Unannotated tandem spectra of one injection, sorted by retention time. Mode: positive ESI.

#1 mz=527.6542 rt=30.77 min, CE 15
      m/z Intensity
 124.0756       398
 136.0611       999
 176.0588       235
 196.1005       163
 207.9291       260
 215.0727       170
 220.9226       305
 232.0836       184
 244.1225       163
 264.1302       177
 334.0080       218
 337.9648       177
 376.9492       201
 379.9756       197
 447.2269       274
 451.9891       284
 486.9898       166
 513.9433       381

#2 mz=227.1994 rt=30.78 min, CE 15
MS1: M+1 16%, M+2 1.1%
      m/z Intensity
 105.0198       545
 129.0674       467
 156.0784       403
 157.0868       258
 184.0838       306
 189.1232       516
 211.1033       242
 223.0376       548
 227.2014       999

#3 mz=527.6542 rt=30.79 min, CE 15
      m/z Intensity
 136.0618       999
 220.9230       281
 228.2029       150
 232.0813       230
 244.1161       284
 296.1913       176
 300.8842       649
 312.0435       261
 312.0525       232
 313.0456       179
 347.0410       262
 351.9931       182
 388.0357       156
 396.9083       208
 436.4524       163
 463.9696       208
 472.9763       163
 512.2386       185

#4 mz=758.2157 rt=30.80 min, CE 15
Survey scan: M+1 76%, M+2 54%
      m/z Intensity
 147.0657       235
 207.0315       248
 221.0836       406
 266.9963       109
 281.0510       999
 282.0513       310
 283.0484       190
 326.9641       180
 341.0155       491
 342.0154       176
 343.0146        92
 355.0682       198
 415.0305        79
 429.0882       113
 430.0913        80
 503.1059       162
 504.1037       127
 758.2131       120

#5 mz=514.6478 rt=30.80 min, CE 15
      m/z Intensity
 102.0368       220
 108.1280       175
 136.0620       999
 218.9640       187
 220.9170       190
 298.9306       441
 300.8840       462
 303.9382       181
 312.0475       196
 313.0500       294
 316.9374       280
 343.0766       212
 362.2122       175
 375.0955       198
 376.9537       335
 395.1934       232
 396.9097       256
 422.4791       257

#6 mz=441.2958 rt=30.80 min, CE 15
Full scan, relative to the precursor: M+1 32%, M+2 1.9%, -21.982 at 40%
      m/z Intensity
  77.0397       126
 133.0990       162
 152.0844       119
 157.1032       109
 169.1670       137
 171.1196       140
 185.0628       112
 207.0345       165
 216.1136       116
 260.1353       144
 298.2598       134
 315.1527       176
 315.6609       126
 341.0122       109
 349.1642       105
 413.2383       200
 415.6520       155
 441.2957       999

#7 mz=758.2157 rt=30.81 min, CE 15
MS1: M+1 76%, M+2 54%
      m/z Intensity
  73.0476       103
 147.0661       192
 149.0443        74
 207.0323       151
 221.0846       307
 266.9976       135
 281.0498       999
 282.0522       279
 326.9637       183
 341.0164       406
 342.0167       188
 343.0137        60
 355.0688       205
 356.0723        70
 415.0324       136
 429.0820       112
 503.1028       128
 758.2186       236

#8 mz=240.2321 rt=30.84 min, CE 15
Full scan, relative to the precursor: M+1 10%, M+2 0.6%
      m/z Intensity
 105.0689       298
 129.0700       895
 131.0848       363
 133.0684       519
 147.1179       337
 159.1204       269
 160.0883       298
 171.0816       246
 172.1115       260
 183.1799       337
 191.0028       584
 192.0037       999
 192.9408       441
 192.9829       610
 194.0190       480
 196.0619       272
 204.1730       272
 226.0463       324

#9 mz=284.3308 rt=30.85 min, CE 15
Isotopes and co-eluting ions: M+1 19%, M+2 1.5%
      m/z Intensity
 284.3305       999
 284.4004        12

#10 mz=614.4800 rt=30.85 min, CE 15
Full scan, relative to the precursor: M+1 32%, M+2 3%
      m/z Intensity
 107.8822       629
 147.0683       851
 157.1828       666
 284.3201       647
 324.1529       851
 337.3747       703
 369.2816       999
 410.2095       796
 433.2563       814
 452.1942       647
 487.6977       666
 526.6355       888
 537.4138       999
 546.5768       721
 559.6921       999
 569.9238       777
 576.8248       721
 598.4446       740

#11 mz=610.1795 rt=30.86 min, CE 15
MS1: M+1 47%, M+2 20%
      m/z Intensity
  73.0471       107
 147.0684       393
 221.0821       321
 222.0822       118
 223.0767       137
 227.1991       271
 266.9987       907
 268.9919       171
 281.0485       530
 282.0482       149
 283.0405       234
 327.9649       216
 355.0688       999
 356.0667       590
 356.0769       214
 357.0671       117
 400.9856       155
 418.9942       133

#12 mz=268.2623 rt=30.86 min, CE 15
      m/z Intensity
  84.9582       463
 109.0120       492
 109.1038       652
 147.0810       420
 159.1077       391
 165.9730       565
 179.0008       420
 182.1078       432
 186.0641       666
 186.1845       637
 197.0380       898
 207.0350       376
 222.1442       594
 225.1716       608
 226.0373       492
 237.0415       391
 266.7110       420
 268.2587       999

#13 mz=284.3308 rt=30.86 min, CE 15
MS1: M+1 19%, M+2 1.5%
      m/z Intensity
 284.3310       999
 284.4008        17

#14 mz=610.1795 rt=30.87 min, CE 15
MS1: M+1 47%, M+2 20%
      m/z Intensity
 147.0637       185
 147.0699       109
 149.0459       109
 221.0771       125
 221.0840       524
 265.0201       133
 266.9954       450
 267.0033       227
 267.9959       204
 281.0505       484
 282.0489       198
 326.9664       259
 341.0182       112
 355.0674       999
 356.0699       358
 357.0652       306
 400.9800       268
 488.8755       135

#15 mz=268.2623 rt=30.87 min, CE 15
      m/z Intensity
 108.0833       507
 133.0120       523
 157.0913       712
 158.0915       539
 159.0929       367
 177.0206       999
 196.1111       587
 209.9764       380
 213.0340       412
 213.1075       507
 225.0396       856
 226.0503       460
 238.0443       666
 241.0651       990
 241.0726       769
 251.1829       460
 253.0666       777
 268.2655       856

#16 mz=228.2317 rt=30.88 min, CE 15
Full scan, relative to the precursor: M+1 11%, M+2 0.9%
      m/z Intensity
  74.9696        26
  79.0563        27
 102.0944        46
 117.0694        47
 127.0562        53
 147.0273        30
 148.0185       136
 151.0401        47
 151.8483        46
 152.1411        30
 168.0153        50
 169.9862        41
 184.2049        26
 185.2136        24
 187.0856        73
 190.9484        24
 217.8813        66
 228.2313       999

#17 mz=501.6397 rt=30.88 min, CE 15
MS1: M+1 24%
      m/z Intensity
 103.0444       235
 136.0618       999
 149.0644       279
 196.9266       226
 225.1112       368
 232.0776       307
 232.0838       225
 281.0488       242
 298.9330       266
 300.8802       501
 312.0471       355
 313.9706       208
 316.9459       324
 322.0236       231
 344.6696       248
 451.9981       226
 467.2942       226
 485.2943       235

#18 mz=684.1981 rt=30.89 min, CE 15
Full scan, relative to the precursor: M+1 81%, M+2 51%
      m/z Intensity
  73.0469       189
 147.0658       174
 207.0316       381
 207.0379       224
 221.0849       991
 266.9969       330
 281.0515       310
 285.0103       360
 325.9901       186
 341.0147       999
 341.0257       526
 342.0166       695
 355.0678       879
 356.0654       244
 429.0798       351
 429.0871       607
 468.4957       206
 665.5663       172

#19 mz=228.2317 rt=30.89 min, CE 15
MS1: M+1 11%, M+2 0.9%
      m/z Intensity
  95.0881        22
 100.9539        49
 116.1092        29
 126.0843        25
 128.0639        42
 146.0593        66
 156.0913        62
 157.0027        53
 157.1011        48
 179.8240        28
 187.1142        46
 197.1314        34
 211.0609        21
 212.0644        34
 228.2308       999

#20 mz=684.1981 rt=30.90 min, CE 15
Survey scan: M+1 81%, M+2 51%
      m/z Intensity
  73.0467       203
 147.0669       204
 207.0299       255
 221.0829       279
 266.9959       240
 281.0494       408
 324.9868       155
 341.0172       999
 342.0196       335
 343.0166       266
 355.0674       213
 355.0740       227
 416.2115       141
 429.0854       552
 429.0968       134
 430.0759       139
 430.0897       286
 684.1978       181

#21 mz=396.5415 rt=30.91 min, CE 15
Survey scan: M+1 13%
      m/z Intensity
  50.9722       583
 122.1326       989
 136.0629       722
 137.1685       583
 146.8271       623
 148.8194       623
 196.8693       702
 204.0756       772
 221.1108       554
 225.8167       663
 244.9595       781
 290.7789       999
 315.6701       594
 316.9415       860
 346.9841       841
 349.7172       544
 354.0217       791
 394.7115       583

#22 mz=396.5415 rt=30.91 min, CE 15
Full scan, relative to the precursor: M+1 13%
      m/z Intensity
  85.0931       781
 107.0679       324
 136.0617       499
 141.0704       258
 156.9609       382
 172.0746       241
 173.1298       249
 182.1166       266
 190.0422       291
 201.9805       457
 224.0795       307
 240.9301       224
 296.2934       999
 296.3004       430
 300.8928       249
 318.8885       274
 367.2331       515
 381.3104       349

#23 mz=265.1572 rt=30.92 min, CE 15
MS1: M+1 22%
      m/z Intensity
  90.0158       104
  91.0537       329
  98.9813       134
 103.0547       335
 105.0695        84
 115.0557        94
 121.0400        94
 121.1048       124
 128.0629        97
 131.0480       999
 132.0544        80
 137.0935       278
 141.0711       144
 167.0821        97
 171.0815        87
 197.0393        84
 232.0902        87
 257.2846       325

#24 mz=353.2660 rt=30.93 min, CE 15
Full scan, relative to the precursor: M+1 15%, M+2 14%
      m/z Intensity
  80.0564       229
  90.0749       249
 105.0706       163
 112.8506       163
 118.0410       239
 123.0830       301
 133.0654       387
 156.0996       148
 161.0955       999
 162.0979       138
 165.1282       129
 183.0772       210
 184.9590       148
 186.0813       148
 207.0321       153
 249.1698       172
 256.1822       134
 271.8016       411

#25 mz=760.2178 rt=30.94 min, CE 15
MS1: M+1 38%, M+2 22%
      m/z Intensity
 147.0669       182
 207.0318       201
 221.0839       322
 266.9964       100
 281.0504       999
 282.0500       745
 283.0517       192
 326.9612       133
 327.9660       165
 341.0155       314
 342.0188       262
 343.0216       165
 355.0677       246
 415.0369       170
 416.0369       112
 429.0866       114
 504.1052       102
 760.2110       262

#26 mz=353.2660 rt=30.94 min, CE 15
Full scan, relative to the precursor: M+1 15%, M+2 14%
      m/z Intensity
  92.0591       206
 103.0555       216
 117.0700       310
 118.0788       390
 145.1027       174
 161.0942       999
 161.1001       697
 175.0629       160
 193.1199       192
 223.0937       220
 224.2688       183
 249.1821       441
 252.9803       286
 262.2316       324
 267.0047       160
 289.1252       174
 324.9892       272
 327.0026       155

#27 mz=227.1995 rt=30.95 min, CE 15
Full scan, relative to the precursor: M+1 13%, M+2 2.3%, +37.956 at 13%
      m/z Intensity
  54.9555       563
  60.9445       999
  66.0443       462
  67.0910       803
  70.0869       679
  70.9784       536
  91.9063       433
 103.0955       494
 129.1514       525
 148.0223       422
 148.9474       679
 153.9587       474
 173.0311       598
 177.1452       608
 197.9084       433
 202.0784       577
 222.2418       618
 227.2010       659

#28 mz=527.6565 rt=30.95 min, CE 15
      m/z Intensity
  96.8710       136
 114.0372       108
 119.0342       134
 136.0614       999
 188.0387       103
 218.9596       141
 220.9188       315
 227.1958       194
 228.2081       205
 238.9256       116
 263.1491       116
 300.8879       184
 318.8981       192
 378.9016       116
 421.1035       106
 433.0130       134
 451.9887       222
 478.1691       112

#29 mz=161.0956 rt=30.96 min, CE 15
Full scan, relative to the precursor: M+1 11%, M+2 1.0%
      m/z Intensity
  65.9324       351
 102.0920       472
 111.0688       338
 118.0404       310
 133.0641       999
 146.0713       391

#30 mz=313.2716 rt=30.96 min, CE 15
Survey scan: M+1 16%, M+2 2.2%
      m/z Intensity
  91.0518       491
  98.0594       752
 124.1177       506
 159.1177       780
 162.0990       621
 212.1116       621
 223.0328       954
 234.9781       491
 253.0012       477
 253.9789       491
 255.2254       621
 265.0240       549
 281.0133       621
 281.0545       999
 283.0482       477
 284.0301       795
 301.0636       506
 313.2737       578

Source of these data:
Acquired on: Waters SYNAPT G2-S
